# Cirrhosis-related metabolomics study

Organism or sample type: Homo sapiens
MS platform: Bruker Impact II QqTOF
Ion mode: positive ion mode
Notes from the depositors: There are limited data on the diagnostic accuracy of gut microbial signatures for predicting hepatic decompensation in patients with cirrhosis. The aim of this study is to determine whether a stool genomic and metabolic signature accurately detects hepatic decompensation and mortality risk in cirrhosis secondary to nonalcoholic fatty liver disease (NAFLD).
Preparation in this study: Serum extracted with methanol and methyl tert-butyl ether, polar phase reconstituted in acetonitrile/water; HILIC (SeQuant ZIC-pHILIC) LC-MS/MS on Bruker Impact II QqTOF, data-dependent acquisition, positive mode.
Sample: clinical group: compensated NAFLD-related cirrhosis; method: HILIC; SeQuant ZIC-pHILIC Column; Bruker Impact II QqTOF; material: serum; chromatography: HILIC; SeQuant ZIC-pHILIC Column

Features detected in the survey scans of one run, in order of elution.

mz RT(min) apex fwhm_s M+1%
506.359 4.43 2.2e3 12 -
572.369 4.43 1.4e3 12 -
550.388 4.48 2.6e3 15 -
542.326 4.48 1.4e3 24 -
184.072 4.48 1.2e3 18 -
1003.703 4.53 2.8e3 18 54
975.685 4.53 2.0e3 30 78
496.506 4.53 1.4e3 41 -
478.330 4.53 8.5e2 18 -
284.170 4.53 8.4e2 18 -
518.325 4.58 2.0e3 27 -
791.560 4.58 6.2e2 21 -
267.144 4.63 1.7e3 27 -
706.668 4.63 8.0e2 23 -
977.670 4.68 1.6e3 29 -
933.602 4.68 1.1e3 41 -
123.055 4.73 2.2e3 29 -
483.364 4.73 1.4e3 35 -
314.182 4.73 1.3e3 18 -
130.065 4.73 9.8e2 18 -
745.320 4.73 9.6e2 29 -
748.029 4.73 9.0e2 20 -
704.327 4.73 8.6e2 15 -
483.331 4.73 8.5e2 23 -
690.482 4.73 8.3e2 15 -
500.351 4.73 7.9e2 18 -
114.091 4.73 7.8e2 23 -
643.159 4.78 1.3e3 38 -
963.646 4.78 1.2e3 29 -
724.011 4.78 1.2e3 24 -
782.952 4.78 6.9e2 12 -
797.546 4.78 6.9e2 15 -
838.788 4.82 1.1e3 12 -
706.498 4.82 1.0e3 29 -
943.639 4.82 8.3e2 23 -
784.718 4.82 7.0e2 26 -
930.585 4.87 2.6e3 56 63
932.599 4.87 2.3e3 53 -
644.154 4.87 1.6e3 32 46
583.326 4.87 1.5e3 44 -
193.107 4.87 1.4e3 20 -
731.352 4.87 1.1e3 23 -
704.657 4.87 8.5e2 26 -
904.565 4.87 5.9e2 18 -
642.155 4.92 2.2e3 41 -
125.096 4.92 1.7e3 59 -
954.583 4.92 1.4e3 50 -
907.589 4.92 1.3e3 47 -
151.095 4.92 9.9e2 29 -
602.337 4.92 8.6e2 32 -
746.182 4.92 8.2e2 23 -
784.563 4.92 7.6e2 26 -
934.616 4.97 1.5e3 50 55
476.277 4.97 1.2e3 29 -
713.501 4.97 9.0e2 20 -
809.169 4.97 8.9e2 15 -
727.909 4.97 7.6e2 26 -
160.096 5.02 2.2e3 23 -
100.076 5.02 2.2e3 18 -
547.305 5.02 1.4e3 18 -
907.589 5.02 1.3e3 47 -
154.031 5.02 1.0e3 18 -
956.600 5.02 9.7e2 35 -
694.820 5.02 8.8e2 32 -
738.686 5.07 1.2e3 47 -
697.323 5.07 1.0e3 15 -
584.332 5.07 9.8e2 35 -
702.331 5.07 7.4e2 32 -
153.065 5.12 2.6e3 62 -
137.095 5.12 2.3e3 24 -
270.155 5.12 1.3e3 15 -
818.966 5.12 7.5e2 18 -
683.259 5.17 1.4e3 24 -
780.358 5.17 1.4e3 21 -
131.117 5.17 1.3e3 59 -
777.712 5.17 1.2e3 21 -
692.153 5.17 1.0e3 21 -
745.713 5.17 1.0e3 18 -
711.836 5.22 1.3e3 18 -
689.984 5.22 1.3e3 18 -
832.782 5.22 1.2e3 29 -
711.666 5.22 1.1e3 21 -
125.071 5.22 1.1e3 41 -
733.714 5.22 8.9e2 21 -
738.517 5.27 1.8e3 36 75
783.345 5.27 1.2e3 21 -
753.031 5.27 1.0e3 53 155
731.672 5.27 1.0e3 26 -
721.503 5.31 2.1e3 53 -
796.451 5.31 1.9e3 24 -
844.391 5.31 1.3e3 32 -
842.182 5.31 1.3e3 47 -
859.198 5.31 1.3e3 44 -
787.386 5.31 1.1e3 21 -
779.880 5.31 1.1e3 50 -
718.838 5.31 1.0e3 32 -
971.668 5.36 2.4e3 24 -
826.577 5.36 2.0e3 36 -
581.241 5.36 1.9e3 44 -
709.167 5.36 1.7e3 21 104
847.786 5.36 1.6e3 18 -
719.339 5.36 1.6e3 21 -
782.381 5.36 1.6e3 35 83
859.396 5.36 1.6e3 30 -
757.525 5.36 1.5e3 18 94
714.499 5.36 1.5e3 53 -
838.779 5.36 1.4e3 32 -
771.934 5.36 1.4e3 18 -
795.152 5.36 1.4e3 18 -
745.855 5.36 1.3e3 38 99
746.024 5.36 1.3e3 38 93
714.329 5.36 1.3e3 44 -
770.209 5.36 1.3e3 24 -
728.844 5.36 1.3e3 77 -
694.655 5.36 1.3e3 35 -
769.536 5.36 1.3e3 38 -
707.159 5.36 1.3e3 32 119
798.355 5.36 1.3e3 59 -
802.060 5.36 1.1e3 38 135
909.622 5.36 1.1e3 33 -
867.804 5.36 1.0e3 15 -
760.198 5.36 1.0e3 24 -
759.928 5.36 9.6e2 38 -
850.588 5.41 2.8e3 24 -
301.118 5.41 2.7e3 15 -
750.432 5.41 2.4e3 12 -
804.558 5.41 2.3e3 27 -
818.570 5.41 2.1e3 41 -
838.582 5.41 2.0e3 27 -
763.033 5.41 1.9e3 36 92
319.130 5.41 1.9e3 21 -
853.590 5.41 1.9e3 24 -
790.047 5.41 1.8e3 30 62
833.576 5.41 1.8e3 21 -
755.529 5.41 1.8e3 39 71
731.177 5.41 1.8e3 35 113
748.358 5.41 1.8e3 30 86
770.370 5.41 1.6e3 30 -
736.013 5.41 1.6e3 30 107
132.101 5.41 1.6e3 36 -
755.692 5.41 1.6e3 27 95
838.789 5.41 1.6e3 27 -
784.882 5.41 1.6e3 36 -
826.976 5.41 1.6e3 38 -
783.149 5.41 1.6e3 35 -
891.617 5.41 1.6e3 36 -
772.870 5.41 1.6e3 27 -
775.373 5.41 1.5e3 33 -
885.615 5.41 1.5e3 38 -
750.854 5.41 1.5e3 32 92
733.687 5.41 1.5e3 38 -
868.599 5.41 1.5e3 33 -
818.764 5.41 1.4e3 36 -
815.767 5.41 1.4e3 27 -
753.193 5.41 1.4e3 41 128
871.004 5.41 1.4e3 18 -
775.202 5.41 1.4e3 27 163
865.798 5.41 1.4e3 18 -
789.152 5.41 1.3e3 50 -
706.996 5.41 1.3e3 56 115
795.353 5.41 1.3e3 21 -
932.649 5.41 1.3e3 21 -
912.629 5.41 1.3e3 18 -
723.840 5.41 1.3e3 53 88
777.373 5.41 1.3e3 27 101
867.606 5.41 1.3e3 27 -
780.369 5.41 1.3e3 21 -
832.578 5.41 1.3e3 32 -
760.864 5.41 1.3e3 38 -
807.061 5.41 1.3e3 33 133
868.003 5.41 1.3e3 30 -
815.365 5.41 1.3e3 27 -
783.743 5.41 1.2e3 18 -
729.010 5.41 1.2e3 59 -
861.594 5.41 1.2e3 27 -
738.848 5.41 1.2e3 41 -
906.227 5.41 1.2e3 30 -
859.790 5.41 1.1e3 53 -
861.996 5.41 1.1e3 21 -
874.405 5.41 1.0e3 24 -
903.625 5.41 1.0e3 21 -
717.004 5.41 1.0e3 35 -
827.777 5.41 1.0e3 24 -
909.429 5.41 1.0e3 24 -
809.565 5.46 2.7e3 24 55
783.552 5.46 2.7e3 33 -
824.571 5.46 2.3e3 33 -
865.600 5.46 1.9e3 42 -
758.030 5.46 1.9e3 33 71
827.573 5.46 1.8e3 21 74
832.979 5.46 1.8e3 30 -
882.611 5.46 1.7e3 27 -
859.596 5.46 1.7e3 30 -
807.161 5.46 1.7e3 30 -
765.699 5.46 1.7e3 33 -
760.698 5.46 1.6e3 38 -
888.616 5.46 1.6e3 33 -
850.788 5.46 1.6e3 36 -
856.392 5.46 1.6e3 38 -
803.756 5.46 1.6e3 33 -
736.180 5.46 1.6e3 41 -
195.121 5.46 1.5e3 53 -
853.394 5.46 1.5e3 39 -
839.382 5.46 1.5e3 24 -
734.010 5.46 1.5e3 41 71
877.008 5.46 1.5e3 33 -
726.342 5.46 1.5e3 47 98
874.204 5.46 1.5e3 33 -
880.603 5.46 1.5e3 18 -
906.617 5.46 1.5e3 21 -
768.033 5.46 1.5e3 44 -
812.964 5.46 1.4e3 30 -
862.201 5.46 1.4e3 33 -
900.423 5.46 1.4e3 18 -
772.704 5.46 1.4e3 27 97
835.773 5.46 1.4e3 30 -
862.788 5.46 1.4e3 18 -
724.004 5.46 1.4e3 41 82
809.964 5.46 1.4e3 47 -
741.350 5.46 1.4e3 50 -
917.642 5.46 1.4e3 18 -
871.602 5.46 1.4e3 24 -
740.515 5.46 1.4e3 44 107
856.993 5.46 1.4e3 32 -
894.418 5.46 1.3e3 21 -
809.758 5.46 1.3e3 12 -
782.213 5.46 1.3e3 18 93
865.198 5.46 1.3e3 27 -
853.788 5.46 1.3e3 35 -
733.846 5.46 1.3e3 35 -
847.392 5.46 1.3e3 44 -
743.353 5.46 1.3e3 50 104
864.999 5.46 1.3e3 21 -
813.163 5.46 1.3e3 32 -
789.881 5.46 1.2e3 42 -
787.373 5.46 1.2e3 21 -
856.794 5.46 1.2e3 35 -
763.362 5.46 1.2e3 42 -
800.761 5.46 1.2e3 65 -
804.360 5.46 1.2e3 21 -
883.013 5.46 1.2e3 21 -
821.172 5.46 1.2e3 27 -
792.047 5.46 1.2e3 15 102
719.169 5.46 1.2e3 44 -
905.628 5.46 1.2e3 21 -
970.668 5.46 1.2e3 24 -
912.428 5.46 1.1e3 18 -
750.688 5.46 1.1e3 15 121
818.962 5.46 1.1e3 15 -
799.387 5.46 1.1e3 21 -
850.987 5.46 1.1e3 27 -
801.358 5.46 1.1e3 33 -
721.665 5.46 1.1e3 47 -
889.015 5.46 1.1e3 18 -
765.867 5.46 1.0e3 30 -
771.737 5.46 9.6e2 30 -
798.555 5.51 2.6e3 24 66
792.551 5.51 2.5e3 30 -
743.517 5.51 2.3e3 33 -
894.619 5.51 2.0e3 30 -
879.611 5.51 2.0e3 27 -
868.202 5.51 2.0e3 27 -
844.585 5.51 1.9e3 21 -
780.044 5.51 1.9e3 30 -
862.597 5.51 1.8e3 30 -
822.567 5.51 1.8e3 21 69
787.546 5.51 1.8e3 41 -
847.988 5.51 1.8e3 33 -
830.573 5.51 1.7e3 53 -
808.577 5.51 1.7e3 24 -
746.518 5.51 1.7e3 47 -
885.814 5.51 1.7e3 41 -
856.593 5.51 1.7e3 30 -
920.637 5.51 1.7e3 30 -
767.536 5.51 1.6e3 32 94
816.735 5.51 1.6e3 21 -
827.371 5.51 1.6e3 33 -
838.981 5.51 1.5e3 35 -
873.809 5.51 1.5e3 38 -
841.387 5.51 1.5e3 21 -
814.560 5.51 1.5e3 18 -
841.586 5.51 1.5e3 36 -
797.219 5.51 1.5e3 30 102
745.694 5.51 1.5e3 18 -
738.678 5.51 1.4e3 30 104
816.570 5.51 1.4e3 30 -
894.814 5.51 1.4e3 24 -
935.641 5.51 1.4e3 24 -
714.166 5.51 1.4e3 41 -
897.619 5.51 1.4e3 27 -
871.404 5.51 1.4e3 24 -
806.889 5.51 1.4e3 21 -
836.381 5.51 1.4e3 38 -
903.426 5.51 1.4e3 24 -
882.811 5.51 1.4e3 33 -
926.645 5.51 1.3e3 24 -
870.599 5.51 1.3e3 24 -
873.607 5.51 1.3e3 30 -
891.418 5.51 1.3e3 27 -
938.648 5.51 1.3e3 12 -
801.723 5.51 1.3e3 18 -
785.046 5.51 1.3e3 30 -
794.717 5.51 1.3e3 21 -
874.604 5.51 1.3e3 21 -
823.977 5.51 1.3e3 44 -
815.966 5.51 1.2e3 59 -
835.981 5.51 1.2e3 41 -
874.007 5.51 1.2e3 30 -
821.735 5.51 1.2e3 18 -
830.772 5.51 1.2e3 21 -
797.383 5.51 1.2e3 42 -
796.552 5.51 1.2e3 27 116
879.807 5.51 1.2e3 30 -
944.653 5.51 1.1e3 18 -
848.582 5.51 1.1e3 24 -
809.229 5.51 1.1e3 21 -
783.943 5.51 1.1e3 30 -
860.586 5.51 1.0e3 18 -
748.854 5.51 9.6e2 47 -
548.369 5.66 1.8e3 92 -
985.653 5.66 1.1e3 21 -
564.363 5.66 9.7e2 21 -
509.380 5.71 2.7e3 92 -
584.335 5.71 2.6e3 36 46
438.298 5.71 2.6e3 18 -
973.625 5.71 1.9e3 12 -
464.313 5.71 1.4e3 15 -
602.339 5.71 1.1e3 61 -
540.363 5.71 7.9e2 45 -
73.065 5.76 2.5e3 81 -
958.616 5.76 2.3e3 70 -
470.312 5.76 7.8e2 48 -
440.314 5.76 6.5e2 39 -
583.323 5.81 1.3e3 24 -
978.580 5.81 7.6e2 24 91
495.948 5.81 6.6e2 24 -
576.330 5.81 6.0e2 15 -
705.581 5.81 5.0e2 15 -
596.379 5.81 4.7e2 12 -
574.311 5.81 4.7e2 15 -
167.056 5.86 2.5e3 15 -
527.381 5.86 2.2e3 90 -
904.569 5.86 1.3e3 58 59
588.374 5.86 1.1e3 21 -
980.605 5.86 8.3e2 48 63
928.570 5.86 6.2e2 27 -
347.222 5.86 6.0e2 50 -
644.398 5.91 1.5e3 31 38
409.236 5.91 1.3e3 89 -
121.122 5.91 1.2e3 67 -
629.393 5.91 1.2e3 15 -
131.117 5.91 5.7e2 36 -
729.587 5.91 5.3e2 23 -
495.978 5.91 4.5e2 23 -
195.122 5.91 3.6e2 24 -
956.600 5.96 2.1e3 64 56
586.354 5.96 1.8e3 40 29
908.588 5.96 1.3e3 64 -
461.266 5.96 1.2e3 80 42
460.254 5.96 1.2e3 78 -
79.076 5.96 7.9e2 89 -
496.084 5.96 6.4e2 26 -
509.338 5.96 6.1e2 22 -
555.398 5.96 5.0e2 23 -
220.117 6.01 1.9e3 15 -
477.280 6.01 1.2e3 81 -
438.271 6.01 1.2e3 39 -
470.317 6.01 8.9e2 24 -
199.081 6.01 8.8e2 31 -
774.564 6.01 5.4e2 52 -
632.399 6.06 1.7e3 18 44
685.427 6.06 9.6e2 23 -
391.224 6.06 7.2e2 110 -
806.578 6.06 5.7e2 25 -
727.443 6.06 3.9e2 24 -
418.244 6.11 1.4e3 37 -
103.112 6.11 1.0e3 72 -
496.477 6.11 6.8e2 21 -
540.370 6.11 5.1e2 19 -
933.599 6.15 2.3e3 32 -
554.395 6.15 1.2e3 63 -
426.263 6.15 1.2e3 84 -
132.065 6.15 1.1e3 19 -
441.240 6.15 1.0e3 83 -
337.274 6.15 9.4e2 81 -
978.590 6.15 8.6e2 18 -
90.055 6.20 9.9e2 13 -
538.386 6.20 6.1e2 44 -
394.244 6.25 1.7e3 86 -
114.055 6.25 1.4e3 30 -
982.617 6.25 8.9e2 89 -
564.368 6.25 4.9e2 24 -
504.211 6.25 4.1e2 15 -
433.235 6.28 8.7e2 77 -
549.377 6.28 6.3e2 21 -
689.562 6.28 4.6e2 38 -
419.255 6.33 2.2e3 78 33
429.281 6.33 1.8e3 81 -
783.582 6.33 1.0e3 26 -
551.389 6.33 5.3e2 29 -
